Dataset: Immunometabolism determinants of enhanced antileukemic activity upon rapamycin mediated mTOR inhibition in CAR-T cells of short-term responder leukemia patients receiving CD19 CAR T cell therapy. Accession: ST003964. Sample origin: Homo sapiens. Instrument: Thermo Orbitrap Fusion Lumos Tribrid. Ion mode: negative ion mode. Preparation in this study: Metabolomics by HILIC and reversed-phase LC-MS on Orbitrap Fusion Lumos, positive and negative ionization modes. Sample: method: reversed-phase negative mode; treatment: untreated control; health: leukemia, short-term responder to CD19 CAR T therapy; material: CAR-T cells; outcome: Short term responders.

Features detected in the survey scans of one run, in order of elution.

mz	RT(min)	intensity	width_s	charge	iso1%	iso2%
241.8992	18.03	8.7e4	5	-	-	-
214.8800	18.04	1.5e5	7	-	-	-
180.0337	18.07	8.0e4	15	-	-	-
135.9710	18.09	1.6e5	16	-	-	-
212.9108	18.09	1.4e5	10	-	-	-
283.8558	18.09	1.3e5	9	-	-	-
285.8529	18.09	9.3e4	7	-	-	-
197.9633	18.09	7.6e4	12	-	-	-
199.0071	18.10	1.2e5	17	-	-	-
342.8249	18.12	1.1e5	78	-	-	-
118.9925	18.13	1.1e5	25	-	-	-
410.8125	18.15	8.0e4	60	-	-	-
159.0075	18.16	7.8e4	67	-	-	-
144.9919	18.17	7.1e5	28	-	-	-
162.9825	18.17	2.8e5	27	-	-	-
488.8284	18.21	1.6e5	74	-	-	-
305.8608	18.26	7.2e4	57	-	-	-
307.8561	18.27	5.4e5	76	-	-	-
223.9020	18.27	1.2e5	53	-	-	-
200.9980	18.28	8.2e4	31	-	-	-
135.9020	18.29	3.4e5	87	-	-	-
199.8988	18.29	1.3e5	67	-	-	-
309.8567	18.30	9.4e4	62	-	-	-
227.8944	18.31	5.6e5	60	-	-	-
356.8306	18.31	1.9e5	61	-	-	-
137.8990	18.31	1.2e5	84	-	-	-
424.1144	18.32	1.3e5	50	-	-	-
443.8309	18.32	8.2e4	81	-	-	-
420.8413	18.35	4.0e5	65	-	-	-
498.7840	18.35	1.1e5	47	-	-	-
350.8583	18.36	1.2e5	60	-	-	-
424.8183	18.40	1.5e5	73	-	-	-
469.7812	18.40	7.2e4	48	-	-	-
235.9149	18.46	7.4e4	59	-	-	-
